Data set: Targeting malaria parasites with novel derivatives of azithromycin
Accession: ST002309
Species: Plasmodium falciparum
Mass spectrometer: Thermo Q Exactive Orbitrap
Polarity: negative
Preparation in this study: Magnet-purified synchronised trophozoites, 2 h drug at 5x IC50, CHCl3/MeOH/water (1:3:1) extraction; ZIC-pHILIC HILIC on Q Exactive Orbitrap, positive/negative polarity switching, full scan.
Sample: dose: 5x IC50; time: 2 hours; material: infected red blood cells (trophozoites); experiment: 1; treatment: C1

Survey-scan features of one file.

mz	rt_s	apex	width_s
366.032	853	2.4e5	15
273.093	853	2.0e5	14
96.976	853	1.4e5	39
99.970	853	1.1e5	43
685.068	853	6.1e4	9
356.984	853	5.9e4	16
127.051	853	3.4e4	16
306.124	854	2.9e5	16
663.087	854	2.7e5	12
306.018	854	2.6e5	6
98.973	854	2.1e5	5
171.832	855	2.0e5	17
228.099	855	1.5e5	15
136.863	855	1.0e5	30
160.007	855	1.0e5	7
362.121	855	7.1e4	10
128.905	855	6.5e4	14
167.023	855	3.6e4	10
288.067	856	2.8e5	16
443.976	856	1.9e5	19
143.046	856	1.8e5	13
123.949	856	8.6e4	8
447.971	856	6.9e4	8
177.034	856	3.7e4	16
274.105	857	2.8e5	13
254.078	857	2.7e5	12
167.837	857	2.5e5	19
112.986	857	2.2e5	40
193.979	857	1.7e5	27
210.089	857	1.7e5	17
445.973	857	1.6e5	18
613.161	857	1.6e5	9
635.142	857	1.4e5	11
87.973	857	1.3e5	7
301.983	857	1.1e5	17
657.125	857	9.9e4	7
89.970	857	9.4e4	22
390.039	857	9.0e4	5
409.986	857	8.5e4	10
87.056	857	8.0e4	12
344.032	857	3.8e4	11
134.865	857	2.8e5	48
501.935	857	9.5e4	11
173.829	857	9.3e4	8
503.932	857	9.2e4	14
561.890	857	6.7e4	16
428.179	857	5.2e4	14
328.079	857	3.6e4	10
306.155	858	1.6e5	4
288.121	858	3.6e4	9
146.867	859	1.4e5	34
211.076	860	2.6e5	16
302.100	860	1.8e5	14
402.200	860	1.4e5	11
496.242	860	1.3e5	14
489.143	860	1.2e5	10
100.971	860	8.4e4	37
432.175	860	6.4e4	8
245.044	861	2.6e5	17
176.010	861	1.2e5	12
569.083	861	5.9e4	9
156.025	862	1.4e5	14
96.963	862	1.4e5	17
532.219	862	1.1e5	11
148.864	862	7.1e4	19
547.101	863	8.3e4	9
438.176	863	6.3e4	13
304.062	863	5.4e4	5
98.960	863	4.7e4	8
333.953	864	2.2e5	11
391.912	864	2.0e5	11
395.906	864	1.4e5	11
453.864	864	1.4e5	9
449.870	864	1.1e5	10
142.910	864	8.3e4	10
337.947	864	7.7e4	11
256.009	864	6.1e4	6
132.946	865	2.6e5	43
275.994	865	1.9e5	10
451.867	865	1.5e5	12
134.943	865	1.2e5	13
140.913	865	1.0e5	11
138.875	865	1.0e5	12
517.019	865	9.5e4	6
136.878	865	8.3e4	11
254.012	865	8.0e4	9
337.044	865	7.4e4	10
519.016	865	6.2e4	9
229.048	865	5.0e4	9
202.828	865	4.9e4	12
634.934	865	4.8e4	7
250.094	866	1.2e5	10
459.060	866	5.7e4	6
578.973	866	4.9e4	7
362.103	866	4.8e4	9
451.208	866	4.2e4	10
182.059	867	2.5e5	11
393.908	867	2.1e5	11
335.950	867	2.1e5	10
509.826	867	1.0e5	11
576.975	867	9.9e4	8
247.040	867	9.0e4	9
415.232	867	7.9e4	6
233.114	867	6.3e4	9
154.928	867	6.0e4	7
459.129	867	5.6e4	10
119.947	867	4.7e4	9
277.991	868	1.5e5	11
164.839	868	1.4e5	15
96.980	868	1.2e5	9
162.841	868	1.0e5	16
166.836	868	8.5e4	14
559.237	868	7.9e4	11
348.105	868	6.7e4	8
511.823	868	6.3e4	10
110.899	868	5.6e4	3
459.007	868	5.5e4	17
420.111	868	5.1e4	13
98.978	868	4.1e4	6
98.973	869	1.8e5	6
171.007	869	1.7e5	9
96.959	869	1.5e5	9
418.113	869	1.2e5	14
148.959	869	9.1e4	6
165.039	869	7.4e4	10
284.775	869	6.6e4	6
260.089	869	6.6e4	8
98.955	869	6.1e4	8
210.932	869	5.3e4	16
224.166	869	4.8e4	7
88.040	869	4.1e4	9
190.039	870	2.7e5	10
192.036	870	9.1e4	8
283.071	870	8.4e4	10
212.021	870	6.9e4	9
126.904	870	5.9e4	5
243.028	870	5.5e4	9
245.063	870	5.5e4	5
108.902	870	4.9e4	24
146.962	871	2.8e5	8
168.944	871	1.0e5	7
377.086	871	9.1e4	20
236.106	871	8.1e4	9
401.860	871	6.6e4	6
187.098	871	5.7e4	9
155.060	871	4.6e4	9
98.974	872	1.5e5	8
248.078	872	1.3e5	8
170.997	872	1.0e5	14
464.192	872	1.0e5	9
184.020	872	9.9e4	10
341.904	872	9.2e4	8
130.957	872	8.5e4	8
343.901	872	8.3e4	8
132.030	872	8.0e4	7
193.018	872	8.0e4	9
387.071	872	7.0e4	7
215.054	872	6.5e4	7
189.077	872	6.1e4	8
267.072	872	5.9e4	6
171.066	872	5.6e4	11
447.027	872	5.3e4	8
329.153	873	2.9e5	20
182.023	873	2.7e5	11
243.063	873	1.9e5	9
285.942	873	1.6e5	9
122.907	873	1.3e5	8
154.933	873	8.5e4	8
294.179	873	7.4e4	13
319.032	873	7.2e4	10
187.072	873	6.5e4	4
319.922	873	6.1e4	9
410.028	873	5.9e4	19
445.030	873	5.9e4	8
187.061	873	5.8e4	7
327.035	874	1.9e5	9
228.052	874	1.6e5	13
261.963	874	1.5e5	12
145.051	874	1.4e5	15
263.960	874	1.3e5	11
175.061	874	1.1e5	30
329.112	874	1.1e5	9
219.969	874	1.0e5	9
258.982	874	9.4e4	11
170.833	874	8.2e4	7
214.884	874	6.8e4	7
326.096	874	6.7e4	9
384.992	874	6.6e4	6
219.046	874	6.3e4	6
173.046	874	6.2e4	13
321.919	874	6.0e4	10
417.181	874	5.1e4	9
239.140	874	5.1e4	7
161.046	875	2.7e5	22
283.945	875	2.3e5	9
314.136	875	1.8e5	15
161.057	875	1.4e5	17
160.842	875	1.1e5	11
227.970	875	9.9e4	12
149.009	875	8.6e4	15
189.052	875	6.0e4	20
386.990	875	5.4e4	7
597.387	875	5.4e4	6
329.032	875	5.1e4	9
197.808	875	2.7e5	14
227.984	875	2.2e5	13
146.062	875	1.8e5	13
305.052	875	1.3e5	10
199.805	875	1.3e5	17
280.020	875	1.0e5	9
212.887	875	1.0e5	9
205.072	875	7.3e4	12
219.979	875	6.7e4	13
474.962	875	5.5e4	9
120.045	875	5.5e4	4
419.001	875	5.3e4	10
476.960	875	5.2e4	7
129.056	875	4.8e4	9
159.066	875	4.8e4	16
315.157	875	4.6e4	7
428.215	876	3.0e5	17
382.101	876	2.2e5	15
195.811	876	2.2e5	16
225.972	876	9.7e4	12
452.980	876	8.0e4	6
371.219	876	7.7e4	14
539.159	876	7.2e4	6
129.019	876	6.4e4	18
487.233	876	6.3e4	8
430.998	876	5.6e4	7
191.056	877	6.5e4	8
939.642	877	4.0e4	6
395.022	878	1.7e5	12
417.004	878	1.2e5	11
249.099	878	9.6e4	15
136.892	878	9.4e4	18
486.174	878	6.9e4	6
586.039	878	6.9e4	7
607.145	878	6.6e4	10
241.961	878	6.5e4	8
496.070	878	6.2e4	9
253.218	878	5.7e4	11
154.037	878	4.8e4	23
410.991	878	4.8e4	10
135.895	878	4.5e4	8
416.129	879	2.9e5	11
373.040	879	1.8e5	11
460.093	879	1.7e5	10
757.424	879	1.6e5	24
760.425	879	1.1e5	20
321.131	879	1.0e5	9
535.292	879	9.1e4	10
629.128	879	9.0e4	10
157.123	879	8.9e4	91
415.093	879	8.6e4	9
301.115	879	6.2e4	13
517.176	879	5.9e4	9
375.038	879	5.6e4	6
429.218	880	6.8e4	12
244.023	880	5.4e4	9
522.068	881	1.2e5	10
564.056	881	8.1e4	8
397.019	881	5.6e4	11
653.150	881	5.3e4	9
265.979	881	4.4e4	9
454.082	881	4.3e4	10
449.056	881	4.2e4	9
211.001	882	2.5e5	13
147.043	882	1.8e5	19
675.133	882	1.4e5	8
497.094	882	1.3e5	16
423.030	882	1.3e5	22
129.039	882	1.2e5	20
375.018	882	1.2e5	10
266.006	882	9.3e4	14
231.023	882	8.1e4	13
274.141	882	7.7e4	16
691.101	882	6.9e4	8
157.051	882	5.9e4	48
199.170	882	5.5e4	27
478.100	882	4.5e4	7
528.080	883	2.7e5	10
353.035	883	1.5e5	7
331.055	883	1.3e5	8
500.084	883	1.1e5	11
202.004	883	8.8e4	11
89.024	883	7.2e4	18
758.427	883	6.9e4	22
435.039	883	6.6e4	6
544.050	883	6.2e4	8
669.120	883	5.9e4	6
713.086	883	4.5e4	10
146.000	883	3.9e4	18
306.049	883	3.7e4	6
232.046	884	1.2e5	17
146.030	884	1.2e5	9
697.115	884	1.0e5	7
475.112	884	9.8e4	13
526.170	884	7.4e4	9
719.095	884	6.1e4	6
480.103	884	4.9e4	11
283.105	884	4.2e4	9
357.134	885	1.4e5	12
184.002	885	1.3e5	11
323.097	885	6.9e4	13
550.063	885	6.4e4	9
548.152	885	6.2e4	9
326.110	886	2.8e5	14
824.552	886	1.8e5	12
123.902	886	1.8e5	78
384.099	886	1.5e5	15
140.919	886	1.4e5	22
571.237	886	1.1e5	14
519.076	886	5.6e4	9
182.010	886	5.6e4	76
252.010	886	5.4e4	9
399.037	886	3.7e4	7
170.082	886	3.7e4	5
114.902	886	3.7e4	12
394.038	886	3.5e4	7
457.021	886	3.5e4	5
273.992	887	2.0e5	10
505.113	887	1.0e5	6
527.096	887	1.0e5	7
292.115	887	1.0e5	8
143.108	887	7.6e4	81
348.091	887	7.1e4	8
145.083	887	6.4e4	4
483.132	887	6.4e4	6
223.994	887	6.2e4	8
143.035	887	5.9e4	16
394.084	887	5.8e4	6
372.103	887	5.4e4	9
289.966	887	5.1e4	6
379.116	887	4.4e4	5
272.054	887	3.5e4	12
358.061	888	1.5e5	7
179.056	888	1.3e5	12
221.082	888	9.7e4	85
203.021	888	8.2e4	15
398.053	888	5.7e4	8
352.053	888	5.2e4	7
119.035	888	4.2e4	10
521.083	888	3.6e4	5
759.422	889	2.0e5	23
142.917	889	1.2e5	24
125.900	889	9.7e4	76
482.147	889	6.1e4	5
185.057	890	1.5e5	18
504.130	890	9.5e4	7
526.112	890	4.3e4	5
301.066	891	2.4e5	11
291.132	891	1.3e5	8
357.077	891	1.1e5	8
305.087	891	6.9e4	28
322.115	891	6.3e4	9
481.164	891	6.0e4	6
397.069	891	4.0e4	7
229.044	892	2.7e5	11
273.008	892	2.2e5	10
335.095	892	2.1e5	9
193.065	892	1.3e5	12
597.398	892	1.3e5	9
188.068	892	9.1e4	11
323.048	892	8.7e4	11
313.001	892	8.3e4	10
823.566	892	8.0e4	8
225.050	892	7.7e4	12
251.026	892	7.5e4	10
183.018	892	6.9e4	13
273.039	892	6.6e4	12
341.109	892	5.4e4	13
113.025	892	5.4e4	13
265.021	892	4.3e4	8
334.106	892	4.3e4	11
503.147	892	4.0e4	5
496.109	892	3.6e4	7
188.940	893	2.0e5	43
217.083	893	9.8e4	13
345.029	893	6.7e4	13
468.133	893	6.4e4	7
223.011	893	6.3e4	10
490.115	893	6.0e4	8
356.150	893	5.9e4	11
473.311	893	5.1e4	43
312.094	893	4.3e4	10
512.095	893	3.9e4	4
115.077	893	3.9e4	13
278.100	893	3.4e4	11
532.258	894	2.3e5	28
201.020	894	6.8e4	12
288.982	894	6.2e4	10
645.402	894	5.8e4	13
339.058	894	4.1e4	6
633.171	894	4.0e4	7
378.973	894	3.5e4	6
144.976	895	2.5e5	71
322.064	895	2.5e5	10
88.040	895	2.2e5	6
300.120	895	2.2e5	23
